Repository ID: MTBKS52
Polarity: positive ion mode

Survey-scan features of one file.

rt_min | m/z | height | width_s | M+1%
4.29 | 1213.283 | 3.0e1 | 3 | -
4.29 | 1784.454 | 2.7e1 | 2 | -
4.30 | 633.122 | 3.8e1 | 3 | -
4.30 | 619.131 | 2.6e1 | 2 | -
4.30 | 1836.428 | 2.5e1 | 3 | -
4.30 | 435.122 | 1.9e1 | 4 | -
4.30 | 694.081 | 1.9e1 | 5 | -
4.32 | 339.082 | 5.8e1 | 4 | -
4.32 | 666.209 | 2.3e1 | 3 | -
4.32 | 540.187 | 1.6e1 | 4 | -
4.34 | 535.151 | 4.4e1 | 4 | -
4.35 | 817.220 | 3.5e1 | 3 | -
4.35 | 186.959 | 3.5e1 | 17 | -
4.35 | 611.167 | 6.7e1 | 6 | 33
4.35 | 579.171 | 6.6e1 | 5 | -
4.36 | 112.957 | 1.7e1 | 3 | -
4.37 | 112.016 | 1.6e1 | 15 | -
4.38 | 395.091 | 5.5e1 | 3 | -
4.39 | 235.179 | 6.3e1 | 5 | -
4.39 | 197.079 | 5.7e1 | 3 | -
4.39 | 147.043 | 2.4e1 | 3 | -
4.40 | 755.175 | 5.5e1 | 4 | -
4.40 | 202.091 | 3.6e1 | 4 | -
4.40 | 111.017 | 3.5e1 | 15 | -
4.41 | 1543.402 | 4.9e1 | 3 | -
4.41 | 1434.288 | 2.7e1 | 3 | 63
4.41 | 772.223 | 2.2e1 | 3 | -
4.41 | 809.185 | 5.0e1 | 4 | -
4.41 | 771.198 | 4.5e1 | 5 | -
4.41 | 803.214 | 2.2e1 | 4 | -
4.41 | 421.067 | 1.7e1 | 4 | -
4.42 | 1411.371 | 7.8e1 | 2 | 75
4.42 | 841.122 | 6.5e1 | 3 | -
4.42 | 801.176 | 6.0e1 | 4 | -
4.42 | 1302.251 | 5.4e1 | 3 | 95
4.42 | 820.193 | 4.8e1 | 3 | -
4.42 | 1573.407 | 4.7e1 | 3 | -
4.42 | 657.173 | 2.7e1 | 4 | -
4.43 | 840.121 | 3.8e1 | 3 | -
4.43 | 842.108 | 2.7e1 | 3 | -
4.44 | 177.054 | 2.1e1 | 7 | -
4.45 | 804.414 | 2.3e1 | 3 | -
4.46 | 209.083 | 3.0e1 | 4 | -
4.46 | 450.220 | 2.1e1 | 4 | -
4.46 | 804.117 | 1.6e1 | 4 | -
4.47 | 469.233 | 5.7e1 | 4 | -
4.47 | 249.114 | 2.9e1 | 3 | -
4.47 | 346.233 | 2.7e1 | 4 | -
4.47 | 452.157 | 2.0e1 | 3 | -
4.48 | 737.078 | 6.0e1 | 5 | -
4.50 | 611.156 | 6.6e1 | 19 | 35
4.50 | 771.216 | 4.7e1 | 4 | 50
4.50 | 359.223 | 2.3e1 | 2 | -
4.51 | 111.981 | 1.8e1 | 6 | -
4.51 | 127.040 | 1.5e1 | 4 | -
4.52 | 285.168 | 7.0e1 | 3 | -
4.52 | 801.211 | 6.5e1 | 3 | -
4.52 | 363.170 | 2.1e1 | 4 | -
4.52 | 802.235 | 2.1e1 | 4 | -
4.52 | 609.149 | 1.6e1 | 3 | -
4.53 | 332.219 | 5.3e1 | 2 | -
4.53 | 654.142 | 3.1e1 | 4 | -
4.54 | 280.180 | 3.7e1 | 3 | -
4.54 | 699.151 | 2.0e1 | 2 | -
4.55 | 686.156 | 2.4e1 | 5 | -
4.56 | 147.046 | 1.7e1 | 4 | -
4.57 | 423.129 | 3.3e1 | 3 | -
4.57 | 186.956 | 3.0e1 | 6 | -
4.58 | 408.175 | 2.7e1 | 4 | -
4.59 | 787.215 | 8.1e1 | 5 | -
4.59 | 316.227 | 3.0e1 | 5 | -
4.59 | 110.018 | 1.5e1 | 8 | -
4.60 | 461.767 | 3.2e1 | 2 | -
4.60 | 316.221 | 2.5e1 | 3 | -
4.61 | 408.182 | 2.9e1 | 7 | -
4.62 | 128.951 | 4.8e1 | 15 | -
4.62 | 680.192 | 4.0e1 | 2 | -
4.63 | 285.170 | 8.3e1 | 4 | -
4.63 | 111.017 | 3.7e1 | 3 | -
4.63 | 481.228 | 3.1e1 | 3 | -
4.63 | 163.133 | 5.7e1 | 3 | -
4.63 | 639.163 | 4.9e1 | 5 | -
4.63 | 363.145 | 4.8e1 | 3 | -
4.64 | 233.083 | 4.6e1 | 2 | -
4.64 | 369.117 | 3.4e1 | 3 | -
4.64 | 193.089 | 2.7e1 | 4 | -
4.65 | 594.143 | 7.1e1 | 2 | -
4.65 | 500.256 | 6.2e1 | 2 | -
4.65 | 450.225 | 4.6e1 | 4 | -
4.66 | 137.060 | 5.6e1 | 3 | 15
4.66 | 521.187 | 5.0e1 | 3 | -
4.66 | 419.143 | 2.3e1 | 5 | -
4.66 | 560.165 | 1.6e1 | 5 | -
4.67 | 609.179 | 6.6e1 | 4 | 45
4.67 | 759.200 | 3.5e1 | 4 | -
4.68 | 596.161 | 6.0e1 | 4 | -
4.68 | 423.133 | 2.7e1 | 5 | -
4.69 | 375.004 | 3.2e1 | 4 | -
4.69 | 111.985 | 1.9e1 | 4 | -
4.70 | 263.092 | 5.4e1 | 4 | -
4.70 | 421.162 | 2.6e1 | 3 | -
4.70 | 439.169 | 1.7e1 | 4 | -
4.73 | 897.210 | 7.9e1 | 3 | -
4.73 | 544.044 | 5.1e1 | 3 | -
4.73 | 186.959 | 3.0e1 | 2 | -
4.74 | 831.236 | 4.6e1 | 5 | -
4.74 | 111.019 | 3.8e1 | 16 | -
4.75 | 625.178 | 4.6e1 | 4 | -
4.75 | 481.107 | 3.6e1 | 5 | -
4.78 | 787.219 | 2.1e1 | 6 | -
4.78 | 440.204 | 1.8e1 | 4 | -
4.78 | 409.175 | 1.6e1 | 4 | -
4.79 | 578.163 | 5.8e1 | 8 | -
4.79 | 141.960 | 4.1e1 | 25 | -
4.80 | 498.255 | 7.2e1 | 4 | 46
4.81 | 707.231 | 3.1e1 | 4 | -
4.81 | 112.015 | 2.4e1 | 3 | -
4.81 | 363.168 | 1.6e1 | 4 | -
4.82 | 596.171 | 6.0e1 | 7 | -
4.84 | 375.007 | 5.2e1 | 2 | -
4.85 | 855.128 | 5.9e1 | 3 | -
4.85 | 195.062 | 4.4e1 | 3 | -
4.85 | 856.144 | 3.8e1 | 4 | -
4.85 | 839.178 | 2.1e1 | 3 | -
4.86 | 1572.450 | 6.3e1 | 3 | -
4.86 | 763.179 | 4.8e1 | 4 | -
4.86 | 812.677 | 3.1e1 | 4 | -
4.86 | 1543.383 | 3.0e1 | 4 | -
4.86 | 414.058 | 1.8e1 | 3 | -
4.87 | 1541.417 | 7.1e1 | 3 | -
4.87 | 1594.348 | 4.4e1 | 5 | -
4.87 | 211.134 | 3.2e1 | 4 | -
4.87 | 1626.347 | 1.8e1 | 3 | -
4.87 | 403.154 | 1.7e1 | 2 | -
4.87 | 796.109 | 1.6e1 | 4 | -
4.88 | 770.213 | 6.3e1 | 5 | -
4.88 | 1571.414 | 4.8e1 | 4 | -
4.88 | 797.663 | 4.5e1 | 4 | -
4.88 | 565.159 | 4.2e1 | 4 | -
4.88 | 648.079 | 3.8e1 | 4 | -
4.89 | 649.090 | 3.5e1 | 6 | -
4.89 | 1597.340 | 2.1e1 | 4 | -
4.90 | 810.170 | 1.6e1 | 5 | -
4.90 | 509.127 | 5.7e1 | 4 | -
4.90 | 413.576 | 2.0e1 | 4 | -
4.92 | 348.086 | 1.9e1 | 4 | -
4.93 | 321.062 | 1.5e1 | 3 | -
4.94 | 175.147 | 3.0e1 | 4 | -
4.95 | 207.064 | 8.1e1 | 4 | -
4.95 | 707.217 | 4.7e1 | 4 | -
4.95 | 384.188 | 1.5e1 | 4 | -
4.96 | 567.164 | 6.8e1 | 6 | -
4.96 | 389.142 | 2.5e1 | 4 | -
4.96 | 273.163 | 2.1e1 | 6 | -
4.96 | 111.979 | 1.6e1 | 6 | -
4.96 | 182.191 | 5.5e1 | 4 | -
4.96 | 495.131 | 4.5e1 | 3 | -
4.97 | 624.281 | 3.6e1 | 5 | -
4.99 | 186.960 | 3.8e1 | 5 | -
4.99 | 673.203 | 1.8e1 | 5 | -
5.00 | 991.272 | 3.0e1 | 3 | -
5.00 | 336.192 | 2.0e1 | 4 | -
5.00 | 115.967 | 1.8e1 | 7 | -
5.01 | 487.213 | 7.8e1 | 3 | -
5.01 | 285.168 | 6.7e1 | 5 | -
5.01 | 511.233 | 2.6e1 | 4 | -
5.01 | 482.259 | 1.9e1 | 3 | -
5.01 | 114.969 | 1.4e1 | 7 | -
5.02 | 661.170 | 5.1e1 | 4 | 40
5.02 | 301.166 | 2.4e1 | 3 | -
5.02 | 566.153 | 2.4e1 | 3 | -
5.03 | 734.141 | 2.5e1 | 3 | -
5.04 | 701.172 | 6.8e1 | 2 | -
5.04 | 738.102 | 5.3e1 | 2 | -
5.04 | 209.154 | 5.3e1 | 2 | -
5.04 | 371.206 | 3.0e1 | 3 | -
5.05 | 554.265 | 1.5e1 | 3 | -
5.06 | 624.257 | 2.7e1 | 5 | -
5.06 | 112.014 | 2.0e1 | 4 | -
5.07 | 145.934 | 1.5e1 | 8 | -
5.09 | 186.956 | 3.9e1 | 15 | -
5.09 | 111.982 | 1.9e1 | 11 | -
5.12 | 442.221 | 6.3e1 | 4 | -
5.12 | 307.103 | 5.0e1 | 3 | -
5.12 | 113.964 | 5.8e1 | 50 | -
5.12 | 479.116 | 2.9e1 | 2 | -
5.12 | 358.262 | 2.7e1 | 5 | -
5.12 | 158.000 | 1.5e1 | 5 | -
5.13 | 351.073 | 6.2e1 | 4 | -
5.14 | 393.195 | 3.1e1 | 3 | -
5.14 | 191.140 | 2.8e1 | 3 | -
5.15 | 141.957 | 4.2e1 | 10 | -
5.15 | 594.271 | 4.1e1 | 4 | -
5.17 | 655.190 | 4.2e1 | 3 | -
5.17 | 110.019 | 2.2e1 | 13 | -
5.18 | 804.233 | 1.7e1 | 4 | -
5.19 | 186.956 | 3.6e1 | 4 | -
5.20 | 503.195 | 8.2e1 | 4 | -
5.21 | 435.132 | 3.4e1 | 4 | -
5.21 | 341.142 | 2.6e1 | 3 | -
5.21 | 100.510 | 1.6e1 | 6 | -
5.23 | 778.256 | 2.5e1 | 4 | -
5.24 | 401.158 | 5.5e1 | 3 | -
5.25 | 891.179 | 5.4e1 | 4 | -
5.25 | 112.018 | 1.7e1 | 9 | -
5.26 | 858.179 | 2.1e1 | 4 | -
5.26 | 112.015 | 1.8e1 | 8 | -
5.28 | 1351.318 | 4.3e1 | 2 | -
5.28 | 1353.315 | 2.0e1 | 3 | -
5.29 | 1970.538 | 3.5e1 | 3 | -
5.29 | 589.075 | 2.9e1 | 3 | -
5.29 | 1241.404 | 2.2e1 | 4 | -
5.29 | 1007.242 | 5.8e1 | 4 | -
5.29 | 1530.290 | 5.4e1 | 5 | 121
5.29 | 496.373 | 2.8e1 | 3 | -
5.29 | 493.349 | 2.5e1 | 4 | -
5.29 | 546.044 | 2.1e1 | 4 | -
5.29 | 759.197 | 2.0e1 | 4 | -
5.30 | 525.119 | 5.1e1 | 6 | -
5.30 | 771.224 | 3.7e1 | 6 | -
5.30 | 415.155 | 3.2e1 | 3 | -
5.30 | 1500.316 | 2.8e1 | 3 | -
5.30 | 1533.281 | 2.8e1 | 3 | -
5.30 | 593.049 | 2.4e1 | 4 | 50
5.31 | 1009.175 | 5.0e1 | 3 | -
5.31 | 999.227 | 1.9e1 | 5 | -
5.32 | 301.072 | 4.8e1 | 3 | -
5.32 | 633.077 | 3.6e1 | 3 | -
5.33 | 925.254 | 2.8e1 | 3 | -
5.34 | 861.171 | 2.0e1 | 3 | -
5.34 | 558.070 | 1.8e1 | 3 | -
5.34 | 507.112 | 3.7e1 | 5 | -
5.34 | 112.963 | 1.5e1 | 4 | -
5.35 | 110.016 | 1.5e1 | 2 | -
5.36 | 159.112 | 1.4e1 | 4 | -
5.37 | 195.137 | 5.4e1 | 5 | -
5.37 | 815.201 | 5.0e1 | 5 | 45
5.37 | 266.061 | 2.9e1 | 3 | -
5.38 | 186.953 | 3.6e1 | 5 | -
5.38 | 145.927 | 1.7e1 | 7 | -
5.39 | 835.267 | 4.7e1 | 5 | 49
5.39 | 835.251 | 6.5e1 | 4 | -
5.40 | 154.995 | 1.4e1 | 6 | -
5.41 | 141.959 | 4.4e1 | 8 | -
5.41 | 449.108 | 1.6e1 | 4 | -
5.42 | 684.184 | 3.6e1 | 4 | -
5.43 | 520.233 | 5.2e1 | 7 | -
5.43 | 112.013 | 2.3e1 | 6 | -
5.44 | 684.194 | 3.9e1 | 3 | -
5.45 | 169.973 | 1.8e1 | 5 | -
5.45 | 685.171 | 4.5e1 | 5 | -
5.45 | 112.017 | 2.2e1 | 7 | -
5.45 | 492.119 | 1.4e1 | 4 | -
5.46 | 659.202 | 7.1e1 | 4 | -
5.47 | 719.212 | 7.2e1 | 4 | -
5.47 | 130.967 | 6.7e1 | 93 | -
5.48 | 175.150 | 3.5e1 | 4 | -
5.49 | 741.198 | 2.5e1 | 5 | -
5.49 | 441.224 | 2.1e1 | 4 | -
5.49 | 829.196 | 1.9e1 | 5 | -
5.49 | 169.982 | 1.9e1 | 4 | -
5.51 | 331.083 | 7.8e1 | 6 | -
5.51 | 853.242 | 1.4e1 | 4 | -
5.52 | 491.116 | 3.0e1 | 5 | -
5.52 | 339.082 | 2.0e1 | 4 | -
5.53 | 714.210 | 4.9e1 | 4 | -
5.53 | 711.198 | 4.7e1 | 3 | -
5.55 | 695.221 | 1.9e1 | 5 | -
5.56 | 715.184 | 8.0e1 | 5 | -
5.56 | 186.955 | 4.4e1 | 25 | -
5.56 | 111.983 | 2.3e1 | 11 | -
5.57 | 666.220 | 2.5e1 | 4 | -
5.57 | 613.313 | 1.9e1 | 3 | -
5.57 | 836.286 | 1.8e1 | 4 | -
5.58 | 325.162 | 3.6e1 | 3 | -
5.59 | 433.240 | 4.3e1 | 3 | -
5.59 | 595.299 | 3.5e1 | 3 | -
5.61 | 511.169 | 2.1e1 | 2 | -
5.61 | 143.961 | 1.6e1 | 5 | -
5.62 | 791.258 | 3.2e1 | 4 | -
5.62 | 742.229 | 1.8e1 | 4 | -
5.64 | 110.017 | 1.9e1 | 24 | -
5.65 | 111.986 | 2.4e1 | 3 | -
5.67 | 770.193 | 1.9e1 | 4 | -
5.67 | 100.508 | 1.9e1 | 15 | -
5.70 | 739.188 | 7.8e1 | 4 | -
5.70 | 677.205 | 1.6e1 | 5 | -
5.72 | 431.195 | 2.7e1 | 4 | -
5.72 | 145.931 | 1.6e1 | 4 | -
5.72 | 773.247 | 5.7e1 | 5 | -
5.72 | 112.960 | 2.4e1 | 10 | -
5.74 | 229.144 | 1.5e1 | 3 | -
5.75 | 357.190 | 2.7e1 | 4 | -
5.77 | 493.143 | 4.5e1 | 4 | -
5.77 | 599.129 | 1.8e1 | 4 | -
5.77 | 139.985 | 1.4e1 | 7 | -
5.78 | 213.148 | 5.1e1 | 3 | -
5.78 | 580.133 | 2.5e1 | 5 | -
5.78 | 169.978 | 1.8e1 | 7 | -
5.79 | 271.189 | 3.2e1 | 3 | -
5.79 | 331.080 | 2.2e1 | 6 | -
5.80 | 451.250 | 3.3e1 | 2 | -
5.80 | 158.003 | 1.7e1 | 5 | -
5.80 | 433.243 | 1.6e1 | 4 | -
5.81 | 613.300 | 2.9e1 | 3 | -
5.81 | 666.220 | 2.4e1 | 5 | -
5.81 | 115.966 | 2.0e1 | 15 | -
5.83 | 528.763 | 3.4e1 | 4 | -
5.83 | 114.969 | 1.5e1 | 9 | -
5.83 | 1034.554 | 4.3e1 | 4 | -
5.83 | 1035.544 | 2.6e1 | 4 | -
5.84 | 528.755 | 2.6e1 | 4 | 92
5.84 | 111.981 | 2.2e1 | 11 | -
5.86 | 227.024 | 4.7e1 | 3 | -
5.86 | 323.083 | 3.5e1 | 2 | -
5.87 | 113.965 | 7.7e1 | 97 | -
5.89 | 139.039 | 6.6e1 | 4 | -
5.90 | 775.210 | 3.7e1 | 3 | -
5.90 | 1123.333 | 3.7e1 | 4 | -
5.91 | 121.029 | 3.5e1 | 2 | -
5.92 | 689.207 | 3.4e1 | 4 | -
5.92 | 791.289 | 1.7e1 | 6 | -
5.93 | 341.144 | 2.2e1 | 4 | -
5.94 | 358.139 | 3.9e1 | 2 | -
5.94 | 797.261 | 1.9e1 | 4 | -
5.97 | 688.167 | 1.4e1 | 3 | -
5.98 | 493.135 | 2.2e1 | 3 | -
5.99 | 528.287 | 1.4e1 | 4 | -
5.99 | 171.994 | 1.4e1 | 3 | -
6.00 | 282.057 | 6.4e1 | 3 | 28
6.00 | 625.161 | 1.6e1 | 3 | -
6.03 | 572.295 | 1.5e1 | 5 | -
6.04 | 631.173 | 2.2e1 | 5 | -
6.05 | 353.090 | 2.9e1 | 5 | -
6.05 | 570.342 | 3.7e1 | 3 | -
6.05 | 469.111 | 3.4e1 | 3 | -
6.05 | 353.094 | 3.0e1 | 4 | -
6.06 | 130.966 | 6.6e1 | 6 | -
6.06 | 186.958 | 4.3e1 | 12 | -
6.07 | 659.196 | 7.1e1 | 5 | -
6.07 | 141.961 | 5.3e1 | 5 | -
6.07 | 115.971 | 1.8e1 | 5 | -
6.08 | 827.280 | 3.2e1 | 4 | 54
6.09 | 110.019 | 2.1e1 | 21 | -
6.10 | 671.198 | 5.2e1 | 5 | -
6.10 | 331.081 | 3.7e1 | 5 | -
6.11 | 528.291 | 3.2e1 | 7 | -
6.11 | 629.124 | 3.6e1 | 3 | -
6.11 | 111.983 | 2.6e1 | 14 | -
6.12 | 630.139 | 2.4e1 | 3 | -
6.15 | 193.119 | 2.9e1 | 4 | -
6.15 | 169.979 | 2.2e1 | 5 | -
6.15 | 797.253 | 1.5e1 | 5 | -
6.16 | 283.150 | 4.3e1 | 6 | -
6.16 | 141.957 | 3.9e1 | 3 | -
6.16 | 100.509 | 2.4e1 | 20 | -
6.17 | 186.955 | 4.5e1 | 4 | -
6.19 | 130.967 | 7.3e1 | 29 | -
6.19 | 571.329 | 2.7e1 | 4 | -
6.19 | 112.961 | 2.1e1 | 5 | -
6.20 | 110.017 | 2.7e1 | 4 | -
6.21 | 342.314 | 7.4e1 | 4 | 23
6.21 | 145.926 | 1.7e1 | 7 | -
6.22 | 141.960 | 4.8e1 | 5 | -
6.23 | 643.158 | 1.9e1 | 4 | -
6.24 | 115.077 | 3.3e1 | 3 | -
6.27 | 791.263 | 1.8e1 | 7 | -
6.27 | 287.055 | 7.3e1 | 5 | -
6.27 | 316.160 | 1.7e1 | 5 | -
6.29 | 141.959 | 4.9e1 | 3 | -
6.30 | 399.201 | 5.6e1 | 5 | -
6.30 | 179.142 | 5.5e1 | 3 | -
6.33 | 613.152 | 3.1e1 | 3 | -
6.33 | 169.979 | 2.0e1 | 5 | -
6.34 | 457.111 | 3.1e1 | 4 | -
6.37 | 110.020 | 1.8e1 | 6 | -
6.41 | 115.965 | 1.8e1 | 8 | -
6.43 | 110.016 | 2.1e1 | 6 | -
6.47 | 419.095 | 7.3e1 | 6 | -
6.47 | 729.200 | 3.4e1 | 5 | -
6.50 | 100.510 | 2.0e1 | 10 | -
6.52 | 145.934 | 1.9e1 | 5 | -
6.52 | 159.964 | 1.5e1 | 4 | -
6.53 | 171.991 | 1.7e1 | 4 | -
6.53 | 159.970 | 1.5e1 | 10 | -
6.54 | 111.983 | 3.1e1 | 17 | -
6.54 | 186.958 | 4.7e1 | 3 | -
6.55 | 241.879 | 1.5e1 | 4 | -
6.56 | 130.966 | 7.5e1 | 25 | -
6.57 | 145.927 | 1.7e1 | 4 | -
6.58 | 128.952 | 7.3e1 | 62 | -
6.58 | 114.974 | 1.5e1 | 5 | -
6.60 | 110.017 | 2.1e1 | 6 | -
6.60 | 141.962 | 5.0e1 | 16 | -
6.65 | 139.989 | 2.1e1 | 11 | -
6.65 | 112.959 | 1.5e1 | 5 | -
6.68 | 114.973 | 1.7e1 | 4 | -
6.70 | 186.959 | 5.1e1 | 9 | -
6.72 | 115.963 | 2.5e1 | 15 | -
6.73 | 112.959 | 1.9e1 | 3 | -
